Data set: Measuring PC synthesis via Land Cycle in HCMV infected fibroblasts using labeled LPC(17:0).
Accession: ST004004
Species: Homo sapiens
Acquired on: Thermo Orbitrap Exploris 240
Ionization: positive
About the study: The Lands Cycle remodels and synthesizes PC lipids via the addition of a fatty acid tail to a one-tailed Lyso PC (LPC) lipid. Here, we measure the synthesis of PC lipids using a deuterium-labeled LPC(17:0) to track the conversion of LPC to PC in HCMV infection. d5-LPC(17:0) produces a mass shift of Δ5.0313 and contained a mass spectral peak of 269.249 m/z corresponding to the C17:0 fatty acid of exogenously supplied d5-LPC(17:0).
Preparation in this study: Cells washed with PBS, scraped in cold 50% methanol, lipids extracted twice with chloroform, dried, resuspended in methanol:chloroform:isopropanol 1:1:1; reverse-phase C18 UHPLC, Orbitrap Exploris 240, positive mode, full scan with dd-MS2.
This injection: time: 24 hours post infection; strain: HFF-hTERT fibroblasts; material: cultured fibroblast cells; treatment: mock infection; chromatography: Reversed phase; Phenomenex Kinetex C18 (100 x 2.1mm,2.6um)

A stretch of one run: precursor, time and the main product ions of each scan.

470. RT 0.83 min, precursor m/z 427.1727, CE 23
103.0570   0.21
253.8817   0.22
371.9063   0.21
376.3029   0.23
378.3356   0.24
427.1717   1.00

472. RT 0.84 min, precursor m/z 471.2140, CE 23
59.0257   0.14
244.1133   0.13
326.2338   0.13
367.1086   0.15
381.0691   0.14
471.2145   1.00

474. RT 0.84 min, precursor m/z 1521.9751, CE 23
154.7708   0.12
200.1698   0.12
203.3316   0.11
251.8959   0.12
254.9056   0.13
290.9448   0.11
316.3560   0.10
448.3514   0.12
506.8189   0.12
763.6086   0.11
936.4982   0.12
1521.9709   1.00

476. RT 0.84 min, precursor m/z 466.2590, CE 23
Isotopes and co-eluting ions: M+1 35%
53.9951   1.00
56.9696   0.75
93.1177   0.80
128.1422   0.58
130.0951   0.71
354.9436   0.68
372.2584   0.63
446.2503   0.71

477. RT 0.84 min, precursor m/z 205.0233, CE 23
51.0518   0.12
88.9782   0.16
153.9069   0.11
205.0231   1.00

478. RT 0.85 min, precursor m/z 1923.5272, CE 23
206.6182   1.00
216.0331   0.81
234.5655   0.74
246.4327   0.73
653.1728   0.90
1799.9982   0.99

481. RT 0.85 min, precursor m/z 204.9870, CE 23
72.0472   0.11
88.9781   0.25
128.1188   0.10
190.2352   0.11
204.9868   1.00

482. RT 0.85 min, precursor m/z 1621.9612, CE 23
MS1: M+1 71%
171.1467   0.11
183.7340   0.11
184.6389   0.11
190.9586   0.11
198.4433   0.12
210.1667   0.12
269.8248   0.12
293.3368   0.11
305.8686   0.11
385.4702   0.11
522.5716   0.12
1592.2595   0.12
1621.9646   1.00

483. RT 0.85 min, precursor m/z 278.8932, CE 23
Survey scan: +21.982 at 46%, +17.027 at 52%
103.9200   1.00

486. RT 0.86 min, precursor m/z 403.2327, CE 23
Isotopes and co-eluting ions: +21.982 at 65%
63.9114   0.54
188.2037   0.54
205.0238   1.00
219.1744   0.58
253.1737   0.55
294.7316   0.59
296.9289   0.68
334.3850   0.55

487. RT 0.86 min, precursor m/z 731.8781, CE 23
198.2367   0.94
228.9383   0.87
442.2195   0.94
551.3301   1.00
581.5033   0.92

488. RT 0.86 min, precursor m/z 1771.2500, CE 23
182.3301   0.86
241.2853   0.84
257.8113   0.89
259.6465   0.97
272.6322   0.83
307.4811   0.95
318.8741   0.77
413.4133   1.00
432.3301   0.98
679.7706   0.90

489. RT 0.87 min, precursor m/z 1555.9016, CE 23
163.9540   1.00
201.7460   0.77
327.7790   0.78
1053.1748   0.83
1187.2975   0.76

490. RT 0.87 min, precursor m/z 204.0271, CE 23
51.9211   0.14
70.9636   0.13
81.0456   0.13
88.9782   0.18
153.1339   0.14
174.9223   0.13
196.1390   0.13
204.0270   1.00

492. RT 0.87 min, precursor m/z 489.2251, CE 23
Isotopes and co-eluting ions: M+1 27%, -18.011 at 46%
56.0706   0.08
88.9782   0.15
418.9976   0.09
489.2253   1.00

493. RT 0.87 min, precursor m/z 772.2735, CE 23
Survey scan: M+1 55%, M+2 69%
116.1474   0.99
171.0099   0.80
233.7763   0.78
356.4419   0.85
416.1496   0.96
430.3777   0.99
457.5040   1.00

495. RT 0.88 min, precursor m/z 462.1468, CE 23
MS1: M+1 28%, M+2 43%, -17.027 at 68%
68.0605   0.98
361.3949   0.97
406.8067   1.00
455.8587   0.87

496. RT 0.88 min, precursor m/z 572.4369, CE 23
81.0749   1.00
166.8645   0.90
322.2090   0.88
438.7019   0.88

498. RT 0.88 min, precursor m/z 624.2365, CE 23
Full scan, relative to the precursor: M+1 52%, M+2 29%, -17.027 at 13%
99.0777   1.00
136.1506   0.80
142.1792   0.96
143.1583   0.88
221.0835   0.86
239.0961   0.90
281.7914   0.94
295.1040   0.88
412.1134   0.98
593.6627   0.79

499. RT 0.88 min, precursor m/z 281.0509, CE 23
79.9895   0.32
207.1347   0.29
242.8812   0.35
281.0519   1.00

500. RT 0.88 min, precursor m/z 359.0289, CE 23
63.3265   0.77
71.6536   0.85
79.6578   0.81
103.1649   1.00
103.4615   0.83
151.0292   0.85
170.8572   0.87
241.5162   0.93
290.4981   0.84

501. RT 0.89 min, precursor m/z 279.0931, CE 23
61.0201   0.23
68.9329   0.21
103.1030   0.24
228.9326   0.22
279.0939   1.00

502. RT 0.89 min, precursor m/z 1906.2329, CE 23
168.1377   0.96
200.2744   0.97
267.2236   0.94
461.6243   1.00
625.3472   0.81

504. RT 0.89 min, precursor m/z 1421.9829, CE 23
190.4095   0.09
202.0656   0.17
202.6077   0.10
410.2585   0.10
1421.9810   1.00

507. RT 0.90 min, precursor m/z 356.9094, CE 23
63.0328   0.90
73.0469   1.00
128.0257   0.76
151.9550   0.74
244.0384   0.84

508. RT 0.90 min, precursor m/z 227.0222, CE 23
50.9382   1.00
52.0749   0.89
68.9047   0.89

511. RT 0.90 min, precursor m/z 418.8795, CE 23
50.9775   0.78
88.9784   1.00
234.2188   0.81
292.3666   0.94
305.0524   0.96
346.9199   0.88
379.4666   0.80

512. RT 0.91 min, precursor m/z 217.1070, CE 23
106.1039   0.14
111.9682   0.17
126.8388   0.15
128.1474   0.13
136.0853   0.16
155.0700   0.23
217.1068   1.00

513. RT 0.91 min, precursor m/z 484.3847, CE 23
57.8970   1.00
147.0993   0.76
155.8329   0.70
433.7510   0.81
463.7908   0.93

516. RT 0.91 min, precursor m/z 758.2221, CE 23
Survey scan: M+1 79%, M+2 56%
88.9784   0.03
149.0450   0.11
155.0651   0.03
167.0558   0.09
221.0844   0.14
225.0434   0.09
227.0217   0.03
239.0948   0.25
273.2252   0.03
281.0504   0.25
295.1041   0.07
299.0616   1.00
341.0190   0.09
355.0698   0.37
359.0286   0.37
369.1234   0.04
373.0799   0.04
415.0361   0.41
429.0883   0.62
503.1071   0.48
680.3311   0.04
758.2255   0.06

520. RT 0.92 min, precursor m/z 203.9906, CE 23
84.9840   0.11
88.9782   0.16
167.0860   0.10
203.9907   1.00

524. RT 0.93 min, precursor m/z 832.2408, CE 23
107.9670   0.11
164.8397   0.07
177.1926   0.06
221.0851   0.16
239.0953   0.19
281.0513   0.16
285.0108   0.06
299.0613   0.41
341.0226   0.07
343.6781   0.07
355.0698   1.00
359.0296   0.09
415.0370   0.18
429.0877   0.15
489.0557   0.09
503.1083   0.09
506.8616   0.07
577.1276   0.07
637.2713   0.07

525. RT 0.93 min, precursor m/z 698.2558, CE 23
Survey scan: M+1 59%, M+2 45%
94.8570   0.24
221.0845   0.71
239.0951   0.63
247.2870   0.28
295.1036   0.96
299.0636   0.29
369.1221   1.00
431.3630   0.29
591.6779   0.33

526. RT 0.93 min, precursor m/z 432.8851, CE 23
209.7564   0.83
210.1537   0.98
379.3157   1.00
389.8842   0.86

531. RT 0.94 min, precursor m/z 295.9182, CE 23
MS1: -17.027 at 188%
50.3500   0.95
51.6802   0.86
59.6201   0.90
85.9253   0.98
140.4120   0.87
152.6512   0.82
162.8043   0.97
228.4464   0.89
277.6546   1.00

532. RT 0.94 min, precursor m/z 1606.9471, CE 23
174.1099   0.76
197.6557   1.00
207.0008   0.81
230.4908   0.95
253.5075   0.87
256.6893   0.81
283.0104   0.82
833.7018   0.95
1098.2081   0.84
1229.7368   0.88
1248.6447   0.88

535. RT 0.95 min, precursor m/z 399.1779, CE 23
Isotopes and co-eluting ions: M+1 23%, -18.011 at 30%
81.2924   0.02
106.8318   0.02
111.7557   0.02
114.0587   0.02
188.8375   0.02
399.1778   1.00

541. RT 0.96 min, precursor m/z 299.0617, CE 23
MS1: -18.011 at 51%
65.0522   0.48
105.1436   0.57
142.0960   0.48
148.0335   0.53
185.9047   0.68
200.1819   0.54
225.1267   1.00
299.0623   0.89

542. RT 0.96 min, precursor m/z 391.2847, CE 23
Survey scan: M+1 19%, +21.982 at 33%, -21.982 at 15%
62.8890   0.96
76.9849   0.90
97.8768   1.00
152.8737   0.89
181.8098   0.89

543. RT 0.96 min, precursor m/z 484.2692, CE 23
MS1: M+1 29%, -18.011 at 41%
92.1085   0.27
119.0523   0.31
230.0636   0.28
465.5400   0.32
484.2742   1.00

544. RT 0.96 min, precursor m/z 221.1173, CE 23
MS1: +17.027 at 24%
62.1093   0.05
75.6827   0.06
90.9766   0.24
221.1173   1.00

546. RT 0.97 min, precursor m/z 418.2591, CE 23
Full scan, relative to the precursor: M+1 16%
53.0658   0.87
53.4157   0.85
54.6121   0.92
55.7640   0.90
57.3323   0.80
58.3221   0.84
62.6529   0.80
69.6539   0.83
76.3782   0.87
216.4906   1.00

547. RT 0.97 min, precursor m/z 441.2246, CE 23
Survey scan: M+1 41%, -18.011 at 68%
68.9196   0.04
106.9275   0.04
135.0299   0.04
203.0859   0.18
441.2245   1.00

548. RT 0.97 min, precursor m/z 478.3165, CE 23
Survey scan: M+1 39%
122.8709   0.87
178.7874   1.00
180.0957   0.77
229.0584   0.79

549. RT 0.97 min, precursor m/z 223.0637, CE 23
51.9316   0.08
93.9972   0.09
132.1252   0.09
183.9510   0.09
195.0127   0.11
209.0132   0.10
215.0448   0.09
223.0636   1.00

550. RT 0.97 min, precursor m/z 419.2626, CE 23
64.0170   0.83
72.0765   0.85
73.8892   0.77
116.9759   0.84
278.7229   1.00
368.9914   0.93

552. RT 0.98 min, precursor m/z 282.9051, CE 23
57.9511   0.84
195.2041   1.00

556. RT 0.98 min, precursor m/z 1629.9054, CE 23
151.4514   0.21
190.2101   0.23
203.0862   1.00
270.3520   0.19
279.2625   0.24
668.2782   0.23
836.9667   0.25

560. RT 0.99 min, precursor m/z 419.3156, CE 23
55.1624   0.87
74.6422   0.93
75.1955   0.91
85.4047   0.95
101.8908   0.96
106.7344   0.99
111.2473   0.89
111.7648   0.87
327.4967   1.00
354.2063   0.93

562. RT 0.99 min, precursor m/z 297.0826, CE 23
52.2769   0.93
57.6466   0.95
58.1955   0.78
92.4768   0.83
92.9580   0.87
97.1823   0.82
97.5122   0.86
99.2016   0.82
104.3851   1.00
146.7981   0.86
182.9141   0.84

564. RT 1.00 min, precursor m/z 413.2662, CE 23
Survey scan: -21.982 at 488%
75.9059   0.21
141.0414   0.19
142.8465   0.19
170.8961   0.24
187.1971   0.20
206.1806   0.18
278.8355   0.18
292.9524   0.19
413.2672   1.00

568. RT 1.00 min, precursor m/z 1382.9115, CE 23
276.9026   0.79
286.2530   0.94
322.3253   0.96
486.5575   0.75
507.4923   0.67
542.5515   0.76
782.2651   0.77
1311.9714   1.00

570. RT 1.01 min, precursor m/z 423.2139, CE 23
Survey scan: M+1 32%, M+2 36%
105.9702   0.08
113.1542   0.08
120.1129   0.07
423.2138   1.00

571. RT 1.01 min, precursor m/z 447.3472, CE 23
86.0527   0.84
96.8812   0.82
102.9041   0.93
112.0314   0.83
137.0919   0.84
211.1676   0.85
229.0883   0.94
345.1094   0.79
395.1867   0.83
412.3509   0.93
417.6561   1.00
420.7358   0.97
428.2044   0.94

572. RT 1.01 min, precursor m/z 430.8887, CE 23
131.9311   0.38
170.9723   0.38
171.8092   0.39
202.0880   0.38
240.7679   0.31
361.0252   1.00

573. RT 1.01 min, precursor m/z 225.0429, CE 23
56.9806   0.21
64.9820   0.21
104.0639   0.24
225.0430   1.00

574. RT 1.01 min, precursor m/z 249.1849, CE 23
55.5397   0.17
59.6984   0.18
61.5446   0.18
72.7395   0.19
75.0296   0.21
82.2272   0.22
100.0144   0.18
110.4829   0.19
129.5928   0.20
249.1843   1.00

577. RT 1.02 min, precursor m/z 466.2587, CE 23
59.0447   0.82
63.5132   0.75
64.6052   0.79
71.2481   0.80
89.2356   1.00
94.3704   0.92
102.7988   0.99
113.7952   0.82
137.5159   0.76

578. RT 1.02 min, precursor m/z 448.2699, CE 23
112.9796   0.92
172.0823   0.86
223.8869   0.89
229.9351   1.00
280.8958   0.85
352.8898   0.92

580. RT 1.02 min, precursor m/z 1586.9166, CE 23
156.4562   0.79
185.7238   0.91
219.9856   0.90
226.3972   0.74
298.9566   0.85
330.3533   0.74
396.1078   0.88
457.2244   0.75
483.5294   0.75
511.6826   0.95
964.8606   0.88
1097.1776   1.00
